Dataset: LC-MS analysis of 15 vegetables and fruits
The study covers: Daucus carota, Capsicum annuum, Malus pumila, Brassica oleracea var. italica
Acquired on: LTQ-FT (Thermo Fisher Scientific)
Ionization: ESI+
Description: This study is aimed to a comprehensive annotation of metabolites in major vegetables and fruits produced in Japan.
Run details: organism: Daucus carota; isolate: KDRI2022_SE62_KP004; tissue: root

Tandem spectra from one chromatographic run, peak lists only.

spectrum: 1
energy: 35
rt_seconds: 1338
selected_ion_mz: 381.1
data:
  370.9: 23
  364.2: 19
  363.4: 61
  362.8: 272
  346.2: 23
  345.2: 18
  338.7: 69
  337.2: 42
  336.5: 18
  335.2: 60
  321.0: 93
  317.2: 16
  309.2: 41
  308.2: 53
  293.0: 24
  287.4: 16
  282.2: 27
  262.0: 26
  255.3: 14
  254.0: 227
  251.9: 30
  251.0: 19
  250.1: 182
  249.0: 1000
  243.0: 23
  219.0: 288
  216.1: 30
  210.0: 444
  207.2: 61
  200.8: 417
  180.1: 19
  164.1: 45
  162.2: 47
  131.9: 34
  122.6: 32
  114.8: 75

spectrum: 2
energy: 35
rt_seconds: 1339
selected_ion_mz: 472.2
data:
  455.3: 224
  454.1: 479
  441.7: 126
  426.0: 65
  406.2: 315
  380.5: 94
  375.2: 167
  373.9: 66
  361.9: 45
  357.8: 100
  357.0: 275
  341.0: 189
  338.1: 111
  294.8: 255
  263.9: 1000
  258.7: 453
  203.8: 151

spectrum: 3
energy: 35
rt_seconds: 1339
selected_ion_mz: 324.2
data:
  268.1: 1000
  212.1: 29
  132.0: 10

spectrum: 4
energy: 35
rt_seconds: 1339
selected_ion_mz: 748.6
data:
  728.9: 138
  721.1: 1000
  678.0: 480
  655.9: 418
  613.9: 542
  568.4: 333
  407.3: 383

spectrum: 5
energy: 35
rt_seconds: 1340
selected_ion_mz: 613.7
data:
  596.0: 29
  595.1: 151
  570.1: 10
  566.9: 12
  549.1: 20
  541.1: 22
  539.2: 11
  538.2: 30
  522.9: 15
  485.2: 121
  484.1: 1000
  466.0: 99
  451.3: 15
  434.1: 15
  409.0: 18
  356.1: 115
  355.1: 608
  340.4: 16
  269.6: 10
  234.9: 20
  209.0: 22

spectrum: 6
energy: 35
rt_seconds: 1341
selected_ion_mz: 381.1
data:
  372.7: 32
  363.1: 138
  362.1: 65
  360.5: 54
  353.2: 29
  345.8: 28
  337.1: 46
  335.0: 86
  325.1: 26
  321.1: 58
  314.7: 42
  310.3: 18
  308.4: 67
  305.3: 32
  296.1: 43
  288.9: 24
  261.0: 19
  254.0: 164
  250.3: 64
  249.0: 1000
  247.2: 35
  240.0: 42
  233.1: 33
  232.3: 48
  219.1: 285
  214.9: 17
  210.1: 340
  201.0: 264
  198.8: 25
  195.4: 30
  179.0: 25
  176.0: 29
  173.2: 65
  161.9: 19
  133.0: 31
  132.0: 31

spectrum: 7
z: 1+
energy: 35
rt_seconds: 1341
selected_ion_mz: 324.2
data:
  268.1: 1000
  212.1: 24
  132.0: 11

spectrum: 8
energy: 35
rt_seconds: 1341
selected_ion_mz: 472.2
data:
  456.2: 96
  455.2: 96
  454.1: 252
  427.3: 291
  424.9: 56
  420.1: 258
  408.1: 89
  401.0: 56
  378.9: 158
  351.8: 152
  340.8: 130
  309.6: 200
  302.6: 111
  281.0: 182
  277.0: 96
  271.2: 372
  264.1: 1000
  251.1: 109
  245.2: 450
  237.1: 143
  227.0: 316
  225.0: 130
  218.8: 471
  200.0: 69
  178.7: 96

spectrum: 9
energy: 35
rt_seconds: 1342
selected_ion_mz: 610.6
data:
  593.9: 678
  593.1: 1000
  592.1: 673
  590.2: 687
  582.6: 180
  565.0: 580
  512.1: 370
  496.2: 130
  481.1: 435
  479.2: 696
  443.1: 762
  302.3: 198
  221.1: 454

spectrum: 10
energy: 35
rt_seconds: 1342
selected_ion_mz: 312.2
data:
  305.9: 74
  302.7: 90
  300.3: 28
  296.3: 36
  295.1: 70
  294.1: 379
  292.1: 11
  284.3: 36
  282.2: 12
  276.3: 32
  271.1: 47
  270.2: 23
  266.0: 76
  259.1: 11
  256.4: 11
  255.2: 13
  254.1: 38
  239.2: 23
  226.1: 11
  190.1: 15
  181.1: 16
  180.5: 27
  148.0: 14
  135.9: 11
  132.9: 14
  132.0: 1000
  108.9: 11

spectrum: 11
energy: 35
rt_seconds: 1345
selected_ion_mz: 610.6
data:
  594.2: 1000
  548.1: 532
  490.2: 565
  482.2: 191
  463.3: 191
  447.9: 222
  430.0: 295
  395.3: 368
  355.1: 458
  310.6: 191
  213.2: 206
  195.2: 82

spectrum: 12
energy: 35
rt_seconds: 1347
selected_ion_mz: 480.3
data:
  463.5: 415
  462.6: 542
  462.0: 1000
  444.2: 341
  435.8: 202
  435.0: 463
  434.1: 212
  421.2: 120
  420.0: 311
  401.7: 147
  390.1: 220
  358.6: 964
  357.1: 594
  349.2: 129
  340.1: 141
  333.1: 219
  331.0: 373
  315.1: 319
  284.2: 318
  230.2: 84
  192.8: 195
  192.2: 67
  164.0: 221
  140.0: 76

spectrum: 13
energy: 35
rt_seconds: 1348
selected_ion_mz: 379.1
data:
  379.0: 35
  369.7: 210
  363.4: 65
  362.0: 39
  361.1: 1000
  349.1: 35
  344.3: 93
  337.1: 97
  334.2: 80
  333.1: 865
  331.1: 78
  318.9: 48
  304.2: 122
  302.9: 25
  299.3: 50
  291.1: 37
  289.8: 26
  289.0: 344
  275.2: 101
  274.1: 241
  270.9: 55
  259.1: 48
  258.0: 44
  249.9: 141
  247.3: 62
  246.4: 179
  239.6: 136
  208.9: 37
  199.8: 31
  195.9: 93
  194.6: 89
  148.9: 48
  138.2: 50
  134.0: 46
  133.0: 61
  121.0: 43

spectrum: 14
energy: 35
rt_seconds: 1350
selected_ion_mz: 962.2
data:
  934.7: 490
  900.7: 792
  815.8: 777
  782.5: 1000
  781.2: 395
  665.7: 504
  360.1: 287

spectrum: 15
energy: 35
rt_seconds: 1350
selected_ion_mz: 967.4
data:
  833.2: 408
  787.2: 1000
  775.0: 569
  762.8: 569

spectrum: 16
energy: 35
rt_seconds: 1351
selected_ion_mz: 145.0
data:
  126.9: 1000
  98.9: 298
  84.9: 15

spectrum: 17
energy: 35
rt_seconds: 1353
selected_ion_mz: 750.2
data:
  731.6: 230
  676.8: 434
  659.3: 348
  624.1: 177
  618.9: 764
  617.4: 728
  587.1: 798
  569.0: 187
  518.6: 775
  487.0: 598
  462.2: 1000

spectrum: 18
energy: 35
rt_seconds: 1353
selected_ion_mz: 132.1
data:
  85.9: 1000

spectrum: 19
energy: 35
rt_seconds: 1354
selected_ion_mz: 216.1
data:
  198.0: 1000
  188.0: 13
  170.0: 15
  125.9: 275

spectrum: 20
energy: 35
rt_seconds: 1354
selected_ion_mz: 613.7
data:
  595.3: 188
  531.7: 27
  485.1: 151
  484.1: 1000
  481.0: 17
  466.3: 53
  453.9: 24
  409.1: 80
  397.4: 26
  356.1: 82
  355.2: 804
  208.5: 10
  177.2: 13

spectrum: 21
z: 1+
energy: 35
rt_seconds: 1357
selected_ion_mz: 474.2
data:
  457.3: 32
  456.1: 295
  446.3: 33
  429.2: 122
  413.3: 109
  392.6: 68
  376.2: 141
  343.1: 58
  340.8: 91
  328.2: 25
  324.7: 278
  312.4: 57
  311.8: 1000
  306.9: 63
  306.2: 86
  300.0: 125
  293.9: 595
  289.2: 82
  282.1: 863
  270.1: 29
  258.9: 155
  257.1: 35
  242.1: 45
  240.1: 226
  194.9: 100
  179.0: 22
  178.0: 32
  174.0: 27
  163.0: 32
  150.0: 16
  144.9: 47

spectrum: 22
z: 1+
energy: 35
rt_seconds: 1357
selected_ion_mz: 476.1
data:
  459.2: 18
  458.1: 16
  355.0: 1000
  337.1: 13
  162.9: 975
  144.9: 41

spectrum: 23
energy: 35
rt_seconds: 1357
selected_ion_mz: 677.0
data:
  659.3: 1000
  641.1: 842
  579.0: 256
  514.8: 402
  413.9: 510

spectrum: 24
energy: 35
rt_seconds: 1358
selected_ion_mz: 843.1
data:
  824.2: 866
  799.7: 1000

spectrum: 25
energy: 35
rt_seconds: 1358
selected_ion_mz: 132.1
data:
  85.8: 1000

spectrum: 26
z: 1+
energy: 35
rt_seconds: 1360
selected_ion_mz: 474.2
data:
  464.7: 85
  456.0: 667
  437.6: 58
  427.5: 29
  408.2: 62
  399.7: 169
  376.1: 82
  373.3: 80
  371.2: 153
  361.4: 48
  325.3: 31
  324.6: 356
  311.8: 1000
  309.1: 29
  306.6: 64
  294.4: 233
  293.7: 321
  289.1: 58
  282.1: 917
  276.4: 74
  270.8: 93
  258.5: 144
  253.0: 58
  249.0: 90
  240.1: 264
  236.0: 15
  217.0: 76
  203.1: 21
  195.4: 37
  194.7: 120
  185.1: 25
  168.9: 52
  162.9: 40

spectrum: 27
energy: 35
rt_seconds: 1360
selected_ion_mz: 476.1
data:
  457.9: 11
  354.9: 978
  337.0: 29
  162.9: 1000
  144.8: 65

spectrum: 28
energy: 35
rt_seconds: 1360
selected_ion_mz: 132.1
data:
  85.8: 1000

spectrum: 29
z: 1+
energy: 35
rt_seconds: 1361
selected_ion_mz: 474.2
data:
  458.1: 909
  457.0: 1000
  454.5: 505
  444.4: 486
  439.2: 114
  431.2: 417
  430.3: 249
  428.7: 328
  377.0: 195
  357.9: 307
  344.0: 365
  325.4: 281
  312.8: 276
  311.9: 84
  308.2: 173
  295.2: 296
  294.0: 124
  283.1: 241
  260.5: 245
  249.3: 131
  244.2: 129
  239.9: 305
  231.0: 380
  144.8: 196

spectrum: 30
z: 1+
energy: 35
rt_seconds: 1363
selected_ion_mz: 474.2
data:
  456.1: 1000
  442.1: 179
  427.8: 81
  383.4: 133
  376.1: 179
  374.7: 112
  342.9: 368
  329.1: 118
  325.0: 489
  311.8: 639
  299.2: 87
  293.9: 576
  288.7: 106
  282.0: 793
  269.9: 44
  259.2: 50
  258.4: 72
  244.3: 32
  241.3: 60
  240.0: 529
  235.6: 56
  219.9: 47
  194.8: 475
  162.9: 127
  158.0: 54
  144.9: 27

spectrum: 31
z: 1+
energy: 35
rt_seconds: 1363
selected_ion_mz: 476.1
data:
  458.3: 13
  354.9: 1000
  337.1: 24
  248.5: 15
  240.9: 11
  163.0: 902
  144.9: 46

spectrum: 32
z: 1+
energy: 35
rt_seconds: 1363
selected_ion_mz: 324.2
data:
  268.1: 1000
  212.0: 33
  132.1: 11

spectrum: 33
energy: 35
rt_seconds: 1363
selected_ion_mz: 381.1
data:
  381.5: 14
  363.5: 12
  362.9: 188
  353.5: 23
  346.2: 38
  337.2: 14
  336.4: 28
  335.4: 62
  321.1: 12
  317.4: 82
  309.2: 25
  308.4: 51
  304.2: 31
  300.4: 33
  297.3: 14
  287.3: 15
  285.2: 51
  276.0: 53
  265.0: 26
  261.0: 12
  254.2: 75
  252.0: 35
  251.0: 27
  250.2: 180
  249.1: 1000
  235.0: 12
  219.0: 205
  215.9: 22
  210.0: 202
  201.0: 263
  200.2: 42
  191.1: 13
  179.0: 36
  172.9: 13
  131.9: 22
  115.0: 38

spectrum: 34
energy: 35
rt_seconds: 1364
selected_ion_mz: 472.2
data:
  454.9: 261
  454.1: 73
  444.9: 131
  437.5: 234
  427.3: 220
  426.1: 171
  393.8: 94
  375.2: 170
  372.9: 67
  307.3: 371
  282.3: 54
  263.9: 1000
  258.8: 178
  256.2: 253
  222.9: 280
  217.2: 197
  174.5: 99

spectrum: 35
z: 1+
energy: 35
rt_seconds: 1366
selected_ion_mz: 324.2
data:
  306.0: 13
  268.1: 1000
  212.0: 34

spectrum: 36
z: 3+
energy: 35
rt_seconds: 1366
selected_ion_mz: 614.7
data:
  1369.4: 154
  1018.8: 176
  614.8: 39
  597.1: 159
  596.1: 319
  577.7: 55
  538.4: 138
  517.1: 35
  516.0: 43
  486.0: 1000
  484.2: 106
  467.4: 122
  432.8: 59
  427.0: 225
  410.1: 57
  357.2: 39
  356.1: 807
  355.1: 385
  344.8: 86
  237.4: 55

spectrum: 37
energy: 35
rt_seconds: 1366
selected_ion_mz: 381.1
data:
  363.0: 444
  362.1: 23
  352.4: 24
  347.0: 68
  346.1: 21
  337.2: 51
  336.2: 34
  335.1: 154
  323.1: 26
  319.1: 33
  318.1: 48
  317.2: 84
  308.6: 70
  299.6: 63
  291.1: 32
  280.3: 20
  270.8: 30
  264.9: 36
  261.1: 45
  254.0: 111
  252.0: 118
  251.1: 99
  250.2: 43
  249.0: 1000
  239.9: 31
  239.3: 73
  234.0: 30
  233.1: 36
  229.1: 26
  218.9: 117
  210.1: 214
  200.9: 500
  186.9: 19
  185.2: 32
  179.9: 22
  172.9: 70

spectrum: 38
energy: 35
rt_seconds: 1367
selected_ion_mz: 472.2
data:
  454.1: 1000
  443.8: 161
  425.9: 73
  418.2: 213
  390.1: 332
  382.0: 740
  376.2: 244
  357.4: 116
  343.1: 133
  263.8: 146
  259.2: 460
  258.4: 150
  257.3: 461
  208.0: 246
  174.3: 125

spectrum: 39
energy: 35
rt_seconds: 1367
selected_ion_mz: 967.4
data:
  913.4: 1000

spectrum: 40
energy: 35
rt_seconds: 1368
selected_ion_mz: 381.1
data:
  372.4: 67
  371.6: 21
  364.2: 21
  362.9: 551
  360.3: 49
  352.9: 40
  345.1: 33
  339.4: 31
  336.9: 35
  336.0: 69
  335.1: 164
  326.9: 71
  321.1: 27
  317.0: 31
  316.1: 47
  308.3: 40
  292.0: 61
  289.1: 26
  273.8: 24
  263.8: 101
  254.1: 104
  252.2: 82
  251.1: 168
  250.0: 161
  249.1: 1000
  245.3: 29
  235.2: 25
  219.0: 331
  217.9: 33
  216.0: 43
  209.9: 62
  201.0: 206
  147.2: 48
  140.9: 21
  131.8: 26
  117.9: 43
